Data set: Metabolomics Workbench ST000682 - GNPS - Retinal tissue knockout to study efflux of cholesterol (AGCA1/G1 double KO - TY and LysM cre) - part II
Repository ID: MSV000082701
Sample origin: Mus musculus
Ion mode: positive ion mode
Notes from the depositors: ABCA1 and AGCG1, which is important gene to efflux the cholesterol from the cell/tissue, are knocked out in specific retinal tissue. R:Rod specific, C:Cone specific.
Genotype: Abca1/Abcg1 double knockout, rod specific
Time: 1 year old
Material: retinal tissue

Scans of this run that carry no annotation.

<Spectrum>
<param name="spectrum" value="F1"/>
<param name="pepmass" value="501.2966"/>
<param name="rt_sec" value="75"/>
<mz_values>501.292 481.326 481.269 481.197 464.238 457.304 457.238 457.183 435.297 435.265 435.155 424.343 424.239 399.238 355.213 314.239 314.214 297.239 249.174 239.150 161.132 59.063</mz_values>
<intensity_values>57.0 6.5 6.8 100.0 6.4 38.9 2.3 5.1 6.4 6.7 35.9 28.1 2.4 2.4 2.5 3.8 3.8 2.9 2.2 5.9 4.4 75.6</intensity_values>
</Spectrum>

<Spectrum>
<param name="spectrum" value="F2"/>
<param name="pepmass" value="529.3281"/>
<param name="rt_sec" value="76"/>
<mz_values>529.321 520.336 520.277 520.238 503.253 503.231 501.380 501.294 501.160 481.379 481.318 481.271 481.194 457.349 457.297 435.153 424.336 388.288 386.276 249.180 184.072 59.063</mz_values>
<intensity_values>85.5 98.7 6.8 4.6 12.9 16.7 5.6 68.6 5.2 5.5 4.8 4.8 89.8 11.0 30.3 38.1 26.8 9.2 9.8 5.4 100.0 24.4</intensity_values>
</Spectrum>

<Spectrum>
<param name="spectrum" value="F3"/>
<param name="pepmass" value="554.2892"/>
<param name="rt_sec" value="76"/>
<mz_values>554.287 537.387 529.323 529.205 520.338 503.254 502.340 501.381 501.293 501.193 481.197 457.310 457.282 435.157 424.361 424.335 413.267 388.293 386.267 184.072 131.084 129.064</mz_values>
<intensity_values>74.0 3.6 64.3 4.0 63.6 7.4 4.6 7.4 40.5 4.1 48.2 7.3 5.2 18.4 4.1 8.6 100.0 7.3 3.0 28.2 3.7 3.5</intensity_values>
</Spectrum>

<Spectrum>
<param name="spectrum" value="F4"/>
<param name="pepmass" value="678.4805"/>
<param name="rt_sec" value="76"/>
<mz_values>678.476 661.449 568.338 554.290 550.327 529.325 520.338 501.288 481.202 413.268 184.073 133.084</mz_values>
<intensity_values>46.9 6.8 100.0 7.9 5.9 4.8 4.7 3.2 3.5 13.1 36.0 2.2</intensity_values>
</Spectrum>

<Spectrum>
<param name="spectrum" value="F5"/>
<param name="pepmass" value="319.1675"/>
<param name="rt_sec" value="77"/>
<mz_values>319.167 309.277 309.233 309.205 295.237 295.211 295.180 295.142 292.259 291.201 281.204 277.216 277.182 249.110 231.103 221.112 193.118 159.084 151.103 137.058 133.064 59.060</mz_values>
<intensity_values>100.0 18.4 14.7 18.9 9.0 20.3 20.7 7.2 14.7 7.1 7.0 8.7 8.7 29.2 38.5 9.3 10.9 14.5 10.3 7.3 68.1 8.0</intensity_values>
</Spectrum>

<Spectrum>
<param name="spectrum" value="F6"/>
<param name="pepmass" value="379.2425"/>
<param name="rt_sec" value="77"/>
<mz_values>361.285 319.278 319.224 319.167 319.117 309.283 309.230 309.220 309.201 309.182 309.152 295.215 295.185 292.270 250.093 249.118 231.102 159.118 151.094 141.099 133.064 59.065</mz_values>
<intensity_values>9.2 10.8 38.9 100.0 15.0 20.2 8.5 12.3 10.6 11.7 8.5 29.8 14.5 10.3 11.5 15.3 26.9 13.7 11.9 12.9 39.0 12.3</intensity_values>
</Spectrum>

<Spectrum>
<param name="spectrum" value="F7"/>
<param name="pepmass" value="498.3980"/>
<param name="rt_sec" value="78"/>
<mz_values>498.404 481.376 431.333 431.252 431.177 400.369 400.341 400.255 379.281 379.243 375.116 335.174 327.201 319.167 319.049 279.113 271.205 249.113 243.022 241.063 223.053 133.086</mz_values>
<intensity_values>27.4 10.1 4.0 6.4 100.0 3.9 4.7 5.2 4.3 5.0 12.8 4.8 12.3 6.1 5.1 6.8 4.2 10.6 5.5 4.6 11.5 8.2</intensity_values>
</Spectrum>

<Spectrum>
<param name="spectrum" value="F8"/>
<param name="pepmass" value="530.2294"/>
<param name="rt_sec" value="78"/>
<mz_values>530.234 526.293 508.285 498.398 431.177 389.269 385.275 375.113 354.280 88.113</mz_values>
<intensity_values>21.4 90.5 5.7 8.3 12.5 12.8 100.0 2.1 3.3 2.8</intensity_values>
</Spectrum>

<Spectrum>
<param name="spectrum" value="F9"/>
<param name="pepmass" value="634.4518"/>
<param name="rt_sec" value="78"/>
<mz_values>634.455 617.430 610.355 610.306 548.410 548.282 530.346 530.296 530.234 526.295 505.231 498.398 491.291 451.164 431.176 407.247 389.274 385.278 291.233 184.073 177.110 133.086</mz_values>
<intensity_values>100.0 13.1 31.8 2.1 3.1 12.9 4.3 4.9 17.6 23.7 4.4 2.9 3.1 4.2 4.9 2.2 5.8 24.5 5.4 24.2 3.4 6.2</intensity_values>
</Spectrum>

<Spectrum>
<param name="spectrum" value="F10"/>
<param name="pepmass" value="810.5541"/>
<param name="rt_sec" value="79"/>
<mz_values>810.556 793.545 634.454 617.433 610.350 548.417 548.395 548.280 530.302 530.236 526.314 526.288 505.239 491.280 451.163 385.277 335.259 291.235 247.203 184.075 177.113 133.086</mz_values>
<intensity_values>81.9 5.9 100.0 20.1 26.0 2.4 2.2 4.8 2.5 9.8 5.1 12.1 3.8 2.7 2.0 16.2 2.6 8.7 3.4 7.7 4.7 4.5</intensity_values>
</Spectrum>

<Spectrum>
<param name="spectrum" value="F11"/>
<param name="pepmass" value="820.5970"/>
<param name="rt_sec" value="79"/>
<mz_values>820.601 810.560 793.536 635.389 634.451 617.425 610.350 548.386 548.272 530.264 530.229 526.290 505.236 491.287 431.176 389.269 385.278 291.234 184.076 177.110 133.085</mz_values>
<intensity_values>87.9 100.0 9.2 9.1 76.9 15.4 15.3 2.5 5.8 3.9 5.0 14.4 2.7 2.2 2.0 2.5 7.4 5.5 2.3 5.2 6.3</intensity_values>
</Spectrum>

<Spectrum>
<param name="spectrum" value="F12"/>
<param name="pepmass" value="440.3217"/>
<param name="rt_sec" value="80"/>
<mz_values>423.300 384.334 384.295 384.197 367.274 332.331 332.221 332.161 240.275 231.157 212.237 175.129 149.061 59.060</mz_values>
<intensity_values>3.8 30.7 15.7 3.6 18.3 100.0 3.7 3.9 11.0 4.0 3.6 5.1 3.4 2.3</intensity_values>
</Spectrum>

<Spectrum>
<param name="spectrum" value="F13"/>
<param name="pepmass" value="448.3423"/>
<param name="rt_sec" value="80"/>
<mz_values>448.339 440.302 440.213 440.156 431.175 384.335 384.250 375.107 367.271 335.185 332.362 332.331 332.223 319.046 302.147 279.117 271.202 240.271 223.052 143.084 135.117 85.029</mz_values>
<intensity_values>100.0 16.0 6.2 3.0 87.5 21.5 4.4 15.4 8.1 3.0 5.5 63.9 3.7 5.6 4.9 5.5 2.7 10.6 10.0 2.6 3.1 2.6</intensity_values>
</Spectrum>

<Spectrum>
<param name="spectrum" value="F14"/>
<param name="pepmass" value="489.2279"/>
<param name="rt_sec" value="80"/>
<mz_values>489.235 472.274 448.343 440.285 431.177 416.219 384.336 375.108 367.271 335.175 332.331 319.048 281.132 279.107 271.203 240.267 223.049 215.141 135.081 120.089 119.087 59.062</mz_values>
<intensity_values>25.3 6.7 100.0 8.0 96.4 5.2 17.3 19.4 8.2 7.4 39.6 6.0 4.3 7.5 7.7 5.6 15.5 4.1 4.8 5.1 12.7 36.2</intensity_values>
</Spectrum>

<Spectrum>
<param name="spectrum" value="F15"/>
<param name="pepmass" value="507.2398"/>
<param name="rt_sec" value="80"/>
<mz_values>490.230 489.317 489.286 489.230 472.278 448.341 448.183 447.178 440.327 440.297 431.178 416.214 384.336 375.115 367.261 335.179 332.331 319.049 279.114 241.058 223.051 59.064</mz_values>
<intensity_values>24.6 14.5 4.0 46.8 17.6 100.0 4.8 3.9 6.8 5.8 96.8 9.9 16.7 20.7 5.0 5.9 38.8 6.3 5.5 4.1 11.1 12.6</intensity_values>
</Spectrum>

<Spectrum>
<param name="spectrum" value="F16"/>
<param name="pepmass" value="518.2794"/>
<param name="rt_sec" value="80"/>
<mz_values>507.328 507.246 490.231 489.307 489.226 472.281 459.257 448.345 441.323 440.285 431.174 384.328 381.298 375.123 367.270 335.170 332.330 313.270 249.113 159.065 146.983 88.113</mz_values>
<intensity_values>100.0 57.4 23.3 20.2 34.3 15.0 9.3 72.3 13.4 9.7 84.4 9.2 32.3 10.3 8.8 7.2 29.5 12.9 9.0 41.3 10.5 24.8</intensity_values>
</Spectrum>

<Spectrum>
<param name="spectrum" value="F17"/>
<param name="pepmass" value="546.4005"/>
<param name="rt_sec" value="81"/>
<mz_values>546.399 529.370 518.325 507.329 507.242 490.231 489.237 459.251 448.342 441.330 431.175 403.231 381.302 335.257 332.328 291.233 247.206 184.073 177.112 165.088 159.064 133.086</mz_values>
<intensity_values>100.0 40.1 17.1 7.8 3.6 2.7 2.7 3.0 6.6 2.4 5.9 8.9 5.6 3.0 2.1 7.4 4.1 7.5 3.6 3.1 2.8 6.8</intensity_values>
</Spectrum>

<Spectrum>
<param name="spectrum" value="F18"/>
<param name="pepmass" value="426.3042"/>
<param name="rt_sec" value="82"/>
<mz_values>426.300 409.269 358.368 358.254 341.096 309.206 292.987 281.211 271.157 253.144 221.119 193.122 175.111 165.053</mz_values>
<intensity_values>3.9 2.6 100.0 3.4 7.0 22.9 3.7 10.4 3.3 5.7 5.2 4.3 2.3 2.8</intensity_values>
</Spectrum>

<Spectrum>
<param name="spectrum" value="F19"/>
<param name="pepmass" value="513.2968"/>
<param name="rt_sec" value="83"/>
<mz_values>513.290 496.419 496.338 478.335 471.189 471.157 454.391 454.368 454.293 454.171 437.346 358.367 309.211 283.168 184.073 124.998</mz_values>
<intensity_values>2.7 2.0 90.1 2.7 2.7 2.2 2.7 4.9 2.3 8.7 2.6 21.1 2.5 3.0 100.0 2.4</intensity_values>
</Spectrum>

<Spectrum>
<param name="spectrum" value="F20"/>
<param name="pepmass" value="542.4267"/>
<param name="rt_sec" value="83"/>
<mz_values>542.423 525.405 525.375 513.428 513.295 496.339 479.386 478.321 471.258 455.149 454.379 454.295 454.182 454.158 453.157 437.356 371.236 358.371 358.256 283.175 184.073 133.086</mz_values>
<intensity_values>25.9 5.4 3.1 4.5 6.1 100.0 2.8 5.1 2.7 5.2 5.7 5.2 2.7 6.1 6.3 3.6 4.6 15.5 3.0 6.7 65.4 8.0</intensity_values>
</Spectrum>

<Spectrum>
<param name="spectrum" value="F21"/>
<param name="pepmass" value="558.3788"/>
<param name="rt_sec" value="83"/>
<mz_values>542.424 542.349 542.223 525.411 525.390 513.278 496.399 496.341 478.333 471.168 454.369 454.299 454.183 454.168 371.229 358.368 313.273 309.198 283.171 243.227 184.073 133.088</mz_values>
<intensity_values>55.1 3.5 5.2 7.7 14.5 10.3 3.1 100.0 5.6 3.0 7.4 5.2 4.1 3.2 6.0 20.0 3.1 4.3 5.1 3.1 45.1 3.2</intensity_values>
</Spectrum>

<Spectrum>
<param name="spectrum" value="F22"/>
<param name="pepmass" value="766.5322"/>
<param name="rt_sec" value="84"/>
<mz_values>766.530 688.522 644.492 590.425 573.411 503.307 459.284 177.110 133.086</mz_values>
<intensity_values>13.3 100.0 47.6 10.0 2.1 20.3 9.6 3.6 3.0</intensity_values>
</Spectrum>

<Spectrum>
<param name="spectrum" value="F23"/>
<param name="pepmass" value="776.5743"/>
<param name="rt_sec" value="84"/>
<mz_values>776.573 766.529 688.518 644.491 591.361 590.424 503.305 459.280 221.142 177.110 133.085</mz_values>
<intensity_values>100.0 15.1 69.4 31.3 10.3 7.7 12.1 4.8 1.5 4.3 4.8</intensity_values>
</Spectrum>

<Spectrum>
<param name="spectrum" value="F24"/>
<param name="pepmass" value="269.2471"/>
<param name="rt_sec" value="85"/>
<mz_values>269.243 227.142 213.123 208.929 205.090 159.119 149.023 144.095 135.115 135.078 131.079 121.100 60.056</mz_values>
<intensity_values>8.9 9.3 6.9 3.5 5.3 7.0 100.0 5.9 2.1 5.7 13.4 6.8 3.8</intensity_values>
</Spectrum>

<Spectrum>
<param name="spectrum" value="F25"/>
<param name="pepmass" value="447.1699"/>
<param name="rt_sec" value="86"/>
<mz_values>447.172 410.345 410.303 410.240 403.399 403.233 403.187 393.319 391.297 391.127 345.197 335.134 335.117 329.157 303.179 301.140 285.174 259.156 239.149 185.076 149.022 133.085</mz_values>
<intensity_values>82.8 48.0 11.0 16.5 32.0 23.4 11.9 38.4 18.4 12.6 14.2 18.0 14.2 18.2 12.1 100.0 17.8 14.2 34.2 11.0 24.0 11.2</intensity_values>
</Spectrum>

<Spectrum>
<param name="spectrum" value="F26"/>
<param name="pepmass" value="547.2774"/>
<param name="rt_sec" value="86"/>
<mz_values>547.279 530.376 502.373 502.285 502.251 485.345 485.285 447.173 410.337 393.319 361.269 359.203 335.121 303.184 301.140 291.228 247.205 189.161 177.111 165.092 133.086 59.063</mz_values>
<intensity_values>28.1 18.0 100.0 5.4 12.4 60.3 6.3 19.6 5.2 6.9 6.2 22.1 5.9 8.1 12.0 10.2 5.4 5.7 5.6 6.9 11.0 8.2</intensity_values>
</Spectrum>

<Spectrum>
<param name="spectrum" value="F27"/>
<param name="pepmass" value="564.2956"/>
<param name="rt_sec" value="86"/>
<mz_values>564.295 547.400 547.356 547.266 530.377 502.374 502.261 485.346 447.169 413.192 410.338 404.233 403.242 359.207 301.142 291.232 285.174 279.117 247.208 184.073 133.064 119.085</mz_values>
<intensity_values>24.0 72.3 7.4 100.0 27.2 75.0 13.0 42.2 15.2 12.3 5.3 6.3 6.8 12.0 8.0 10.6 5.1 12.2 9.3 7.3 11.9 56.8</intensity_values>
</Spectrum>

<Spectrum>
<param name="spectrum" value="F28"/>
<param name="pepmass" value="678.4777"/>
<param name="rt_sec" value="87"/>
<mz_values>678.480 600.469 583.446 564.297 547.406 547.271 502.374 485.347 415.255 177.112 133.085</mz_values>
<intensity_values>13.3 100.0 3.6 2.7 3.3 6.8 2.9 2.2 31.1 5.1 4.8</intensity_values>
</Spectrum>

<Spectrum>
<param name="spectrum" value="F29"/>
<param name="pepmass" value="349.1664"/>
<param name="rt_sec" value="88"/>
<mz_values>349.167 337.310 337.281 337.252 337.219 337.204 337.131 337.102 308.177 303.188 303.176 289.219 289.152 285.168 279.098 267.157 215.148 189.121 149.125 149.024 135.125 59.061</mz_values>
<intensity_values>10.3 3.7 3.7 15.2 16.6 6.0 12.9 3.7 4.4 3.5 10.7 3.4 11.1 22.0 15.6 4.9 4.4 3.4 3.7 100.0 4.7 3.7</intensity_values>
</Spectrum>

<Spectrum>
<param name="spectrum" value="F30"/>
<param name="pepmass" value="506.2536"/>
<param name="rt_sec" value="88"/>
<mz_values>506.253 489.230 458.350 458.282 441.321 431.265 431.244 431.173 400.340 369.175 349.277 341.268 337.224 319.048 315.182 291.233 271.202 249.117 223.052 165.091 119.050 105.070</mz_values>
<intensity_values>6.0 25.4 30.2 2.4 28.2 2.3 2.5 22.5 100.0 3.7 3.1 4.5 2.1 2.8 15.5 3.6 2.8 4.8 2.3 3.8 4.0 5.9</intensity_values>
</Spectrum>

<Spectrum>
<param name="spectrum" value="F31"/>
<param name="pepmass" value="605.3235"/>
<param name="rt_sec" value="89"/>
<mz_values>605.320 556.443 539.412 489.229 400.345 371.227 327.202 177.111 133.085 59.062</mz_values>
<intensity_values>20.9 100.0 5.2 2.8 4.0 43.0 2.7 5.3 3.9 2.6</intensity_values>
</Spectrum>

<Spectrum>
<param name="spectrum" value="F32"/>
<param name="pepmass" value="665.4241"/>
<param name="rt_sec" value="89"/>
<mz_values>665.425 634.452 634.380 634.338 617.422 605.422 605.322 593.357 585.487 556.441 545.303 539.417 530.278 441.322 400.339 371.226 339.190 291.224 283.178 247.206 189.127 177.113</mz_values>
<intensity_values>100.0 33.9 5.1 6.0 9.0 52.7 26.7 2.6 2.4 81.5 4.1 4.6 2.5 1.9 3.3 24.0 1.8 2.1 1.8 1.9 3.5 2.6</intensity_values>
</Spectrum>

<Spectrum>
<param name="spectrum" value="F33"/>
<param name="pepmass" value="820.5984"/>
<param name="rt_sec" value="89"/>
<mz_values>820.592 665.420 665.323 635.390 634.473 634.445 634.392 617.432 605.423 605.322 556.441 539.407 371.228 177.110 133.087</mz_values>
<intensity_values>57.2 100.0 2.6 6.5 5.6 12.6 2.3 4.2 28.7 12.6 45.8 2.0 11.8 2.5 3.1</intensity_values>
</Spectrum>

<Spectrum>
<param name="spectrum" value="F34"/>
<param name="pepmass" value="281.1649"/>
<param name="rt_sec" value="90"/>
<mz_values>273.214 273.174 273.127 256.226 207.090 206.089 189.127 151.027 150.026 149.022 135.080 133.063 127.089 123.032 122.034 121.027</mz_values>
<intensity_values>2.9 58.6 2.4 11.3 8.4 9.1 14.4 100.0 76.4 60.8 2.4 7.6 3.8 4.4 3.5 5.8</intensity_values>
</Spectrum>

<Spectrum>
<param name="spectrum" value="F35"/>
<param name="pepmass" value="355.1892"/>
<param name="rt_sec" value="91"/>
<mz_values>332.330 332.274 332.171 317.219 317.175 317.118 315.136 314.341 297.240 281.163 273.180 251.239 240.266 207.094 159.122 159.113 149.059 149.020 133.060 59.063</mz_values>
<intensity_values>64.0 2.8 3.2 2.4 3.6 36.5 2.4 100.0 9.2 6.2 13.6 2.1 7.1 3.1 2.1 4.0 5.7 3.3 3.5 5.8</intensity_values>
</Spectrum>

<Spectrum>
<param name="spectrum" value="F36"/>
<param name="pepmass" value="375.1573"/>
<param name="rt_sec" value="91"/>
<mz_values>375.154 355.302 355.257 355.225 355.190 332.331 332.238 317.202 317.112 314.342 299.150 297.244 283.245 279.230 273.180 240.272 225.089 199.080 173.056 159.114 157.100 142.079</mz_values>
<intensity_values>11.3 7.5 3.8 9.6 3.6 49.9 6.2 3.8 39.8 100.0 2.8 8.8 3.2 3.4 13.7 8.3 3.6 3.5 13.4 6.0 23.1 9.8</intensity_values>
</Spectrum>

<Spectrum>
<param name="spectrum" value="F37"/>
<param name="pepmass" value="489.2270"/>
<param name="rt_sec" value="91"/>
<mz_values>489.220 472.274 375.282 375.248 375.175 375.157 355.270 355.222 355.174 355.119 332.333 332.219 317.110 314.340 297.247 273.186 240.265 225.082 173.055 157.099 142.078 59.062</mz_values>
<intensity_values>16.7 9.8 5.2 36.0 6.8 25.4 8.0 11.6 10.6 7.6 60.9 6.5 35.1 100.0 10.8 21.1 6.1 8.5 26.5 22.8 12.0 9.9</intensity_values>
</Spectrum>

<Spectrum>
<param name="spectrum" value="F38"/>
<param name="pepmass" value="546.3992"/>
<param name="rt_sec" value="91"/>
<mz_values>546.393 529.375 522.354 504.349 489.319 403.230 375.158 332.333 317.118 314.340 291.233 184.073 165.088 133.087</mz_values>
<intensity_values>50.6 11.2 100.0 4.6 2.7 2.5 3.0 5.2 3.1 7.2 2.4 90.3 2.5 4.9</intensity_values>
</Spectrum>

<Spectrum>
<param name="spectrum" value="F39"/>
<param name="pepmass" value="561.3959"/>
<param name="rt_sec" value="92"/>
<mz_values>561.394 546.397 529.374 522.354 489.218 403.231 375.257 375.153 332.335 314.342 291.232 283.226 247.208 184.072 165.089 133.085 59.063</mz_values>
<intensity_values>83.8 72.1 22.1 100.0 2.1 4.3 2.4 2.2 2.6 5.7 5.8 3.7 3.7 43.4 2.4 3.3 2.4</intensity_values>
</Spectrum>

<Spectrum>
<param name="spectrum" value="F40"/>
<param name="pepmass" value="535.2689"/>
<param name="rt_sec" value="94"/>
<mz_values>535.276 518.386 518.365 518.319 512.411 496.338 495.401 495.372 478.326 475.227 475.209 459.248 441.324 381.300 327.202 313.275 283.168 265.247 239.152 59.062</mz_values>
<intensity_values>42.7 9.7 10.4 84.4 100.0 35.1 6.3 3.7 4.2 4.4 5.9 44.0 8.0 11.6 38.0 5.0 2.1 2.8 3.2 16.5</intensity_values>
</Spectrum>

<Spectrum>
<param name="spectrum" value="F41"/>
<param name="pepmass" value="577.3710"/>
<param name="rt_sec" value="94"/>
<mz_values>577.371 535.415 535.374 535.347 535.317 535.272 534.412 534.341 534.294 518.372 518.319 512.418 497.398 496.334 495.392 476.220 475.220 459.249 441.318 381.295 327.200 313.281</mz_values>
<intensity_values>100.0 5.3 2.3 6.1 3.3 17.7 7.8 13.6 16.8 6.5 31.2 34.2 1.2 11.7 1.2 2.2 5.6 12.5 1.7 2.7 9.5 1.5</intensity_values>
</Spectrum>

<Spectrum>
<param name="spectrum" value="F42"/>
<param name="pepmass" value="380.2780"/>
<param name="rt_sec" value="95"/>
<mz_values>380.275 363.307 346.274 346.195 329.261 329.097 329.005 311.217 304.293 287.223 279.157 273.207 253.008 251.050 219.049 199.169 195.134 174.989 149.022 145.100 133.103 102.127</mz_values>
<intensity_values>7.1 7.2 100.0 2.7 5.1 3.5 4.6 4.1 2.5 13.6 3.3 8.3 2.7 6.1 2.5 20.3 3.1 2.9 26.9 2.9 2.5 36.5</intensity_values>
</Spectrum>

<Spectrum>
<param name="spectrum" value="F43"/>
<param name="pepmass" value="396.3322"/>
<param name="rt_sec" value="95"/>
<mz_values>396.327 380.271 380.228 346.272 304.251 287.221 287.202 279.155 279.093 261.203 255.224 251.048 245.143 205.147 205.085 203.134 199.169 195.124 189.150 149.021 118.125 87.054</mz_values>
<intensity_values>8.0 10.8 8.5 100.0 5.2 12.8 10.2 6.2 4.6 3.7 5.9 10.0 3.6 4.0 6.6 5.3 23.0 12.9 4.4 21.5 6.9 3.9</intensity_values>
</Spectrum>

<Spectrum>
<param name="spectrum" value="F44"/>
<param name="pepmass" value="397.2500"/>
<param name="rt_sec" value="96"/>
<mz_values>397.249 380.293 380.264 363.319 346.322 346.275 346.254 329.238 329.004 287.214 279.094 275.192 263.130 251.039 205.146 199.170 189.146 177.110 151.098 149.023 133.067 59.063</mz_values>
<intensity_values>31.7 16.0 17.2 12.6 15.9 100.0 6.5 6.9 9.2 21.0 6.2 8.4 6.1 6.0 6.3 7.1 14.0 6.7 6.2 12.2 6.9 44.4</intensity_values>
</Spectrum>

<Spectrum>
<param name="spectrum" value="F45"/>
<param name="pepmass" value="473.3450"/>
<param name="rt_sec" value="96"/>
<mz_values>473.347 456.251 435.311 435.257 435.226 435.171 426.358 426.307 426.220 397.308 396.264 380.288 367.198 346.287 346.270 229.008 59.062</mz_values>
<intensity_values>69.9 2.3 3.3 4.0 2.7 5.4 100.0 2.6 2.4 2.4 2.5 2.1 6.8 2.0 6.9 2.4 30.0</intensity_values>
</Spectrum>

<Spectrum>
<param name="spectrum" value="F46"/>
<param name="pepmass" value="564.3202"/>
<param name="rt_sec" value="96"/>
<mz_values>564.327 547.262 533.342 533.277 473.346 473.265 435.250 426.357 413.208 397.255 119.086 88.112</mz_values>
<intensity_values>11.8 5.5 100.0 3.3 53.1 25.9 4.0 30.4 2.4 2.9 4.0 7.0</intensity_values>
</Spectrum>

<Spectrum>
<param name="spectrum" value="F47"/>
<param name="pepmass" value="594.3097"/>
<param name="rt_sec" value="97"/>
<mz_values>594.312 564.404 564.337 564.310 564.287 564.266 547.268 547.204 533.345 473.398 473.345 473.265 435.318 435.261 426.358 413.202 409.268</mz_values>
<intensity_values>19.7 2.0 10.9 5.1 3.0 2.3 5.6 3.0 100.0 2.1 54.8 21.2 2.9 3.0 27.9 3.1 2.2</intensity_values>
</Spectrum>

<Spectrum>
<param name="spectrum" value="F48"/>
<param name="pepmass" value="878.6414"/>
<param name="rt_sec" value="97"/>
<mz_values>878.638 600.468 583.444 533.343 415.254 177.111 133.085</mz_values>
<intensity_values>21.4 100.0 4.8 3.9 28.0 3.9 3.7</intensity_values>
</Spectrum>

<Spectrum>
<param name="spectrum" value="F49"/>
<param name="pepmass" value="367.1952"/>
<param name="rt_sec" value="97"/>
<mz_values>367.198 285.233 285.201 285.182 285.154 285.132 271.236 237.099 211.137 175.033 173.039 171.114 151.040 149.026 144.942 119.010 89.127 89.117 89.080 88.112 59.062 56.967</mz_values>
<intensity_values>100.0 2.5 1.5 2.7 2.5 2.0 3.4 3.9 2.2 1.1 2.3 1.4 1.1 2.1 1.0 2.0 1.2 9.6 1.5 23.8 2.3 2.5</intensity_values>
</Spectrum>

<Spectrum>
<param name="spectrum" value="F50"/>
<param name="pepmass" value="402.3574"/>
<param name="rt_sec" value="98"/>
<mz_values>402.360 367.353 367.316 367.195 303.183 286.198 285.180 285.132 283.263 59.063</mz_values>
<intensity_values>37.1 2.1 2.5 100.0 2.4 2.4 3.2 2.0 27.2 2.2</intensity_values>
</Spectrum>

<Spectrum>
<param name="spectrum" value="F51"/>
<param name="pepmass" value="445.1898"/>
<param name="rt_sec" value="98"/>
<mz_values>445.187 429.317 429.218 402.390 402.359 402.277 389.134 367.193 286.201 283.264 223.049</mz_values>
<intensity_values>22.1 100.0 6.1 3.4 18.1 2.7 3.4 27.6 2.2 17.1 3.2</intensity_values>
</Spectrum>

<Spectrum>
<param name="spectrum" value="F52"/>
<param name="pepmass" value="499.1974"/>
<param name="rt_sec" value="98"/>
<mz_values>499.199 468.390 457.149 454.298 451.362 445.294 445.186 429.319 283.175 250.984 239.149 177.112 133.086</mz_values>
<intensity_values>75.0 100.0 21.4 2.3 25.9 3.0 2.1 7.3 70.5 3.0 2.9 7.8 5.1</intensity_values>
</Spectrum>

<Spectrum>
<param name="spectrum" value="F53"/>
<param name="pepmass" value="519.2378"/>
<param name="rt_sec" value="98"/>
<mz_values>519.243 499.355 499.199 468.391 460.248 459.245 457.152 454.300 451.361 445.303 429.324 382.299 283.176 250.983 177.111 159.064 59.063</mz_values>
<intensity_values>5.4 5.0 100.0 74.1 8.4 2.1 34.9 3.0 16.0 3.1 6.6 2.7 40.2 5.6 2.6 2.9 2.8</intensity_values>
</Spectrum>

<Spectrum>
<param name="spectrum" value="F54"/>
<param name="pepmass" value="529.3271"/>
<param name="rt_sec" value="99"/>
<mz_values>529.324 519.398 519.372 519.325 519.243 519.185 499.373 499.340 499.198 473.125 468.388 460.276 460.249 457.149 451.362 429.316 382.310 367.190 283.174 250.983 159.062 59.063</mz_values>
<intensity_values>22.3 4.2 11.7 33.6 10.1 2.9 4.8 8.7 100.0 6.7 75.7 3.2 12.5 39.1 20.2 6.7 3.4 2.8 29.3 4.5 3.5 12.3</intensity_values>
</Spectrum>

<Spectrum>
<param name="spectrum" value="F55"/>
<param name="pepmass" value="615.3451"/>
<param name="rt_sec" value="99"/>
<mz_values>615.347 556.444 539.423 499.195 371.228 177.112 133.086 59.062</mz_values>
<intensity_values>11.2 100.0 7.1 3.6 40.5 4.9 4.3 2.3</intensity_values>
</Spectrum>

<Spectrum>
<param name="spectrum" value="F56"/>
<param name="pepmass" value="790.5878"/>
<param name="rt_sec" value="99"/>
<mz_values>790.588 746.562 615.342 591.358 556.438 547.333 371.227 177.112 133.085</mz_values>
<intensity_values>90.3 100.0 5.2 8.9 30.0 19.7 7.4 5.5 6.2</intensity_values>
</Spectrum>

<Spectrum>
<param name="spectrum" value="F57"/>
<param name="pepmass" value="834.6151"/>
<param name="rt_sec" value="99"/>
<mz_values>834.615 790.588 746.562 635.384 615.337 591.355 556.444 547.333 371.228 177.112 133.085</mz_values>
<intensity_values>73.9 100.0 70.8 6.3 2.2 14.6 17.2 9.2 3.5 4.1 5.0</intensity_values>
</Spectrum>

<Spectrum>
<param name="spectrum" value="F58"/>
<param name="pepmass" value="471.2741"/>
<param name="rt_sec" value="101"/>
<mz_values>471.274 424.362 407.335 407.255 366.266 351.221 314.344 239.149 195.123 177.112 155.009 151.098 133.085 119.086</mz_values>
<intensity_values>6.9 72.5 49.9 3.4 3.4 2.3 22.8 100.0 3.8 6.3 2.0 2.3 8.5 13.2</intensity_values>
</Spectrum>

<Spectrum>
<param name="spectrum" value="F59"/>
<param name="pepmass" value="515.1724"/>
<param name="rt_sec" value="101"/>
<mz_values>515.171 510.356 492.342 424.363 407.338 239.147 184.073 125.000</mz_values>
<intensity_values>14.2 100.0 6.5 6.0 3.5 2.3 88.2 2.7</intensity_values>
</Spectrum>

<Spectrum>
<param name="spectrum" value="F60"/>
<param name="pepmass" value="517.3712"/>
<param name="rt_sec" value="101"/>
<mz_values>517.371 515.418 515.174 510.356 492.343 424.369 329.202 184.073</mz_values>
<intensity_values>62.3 3.8 27.0 100.0 5.9 5.0 2.0 37.1</intensity_values>
</Spectrum>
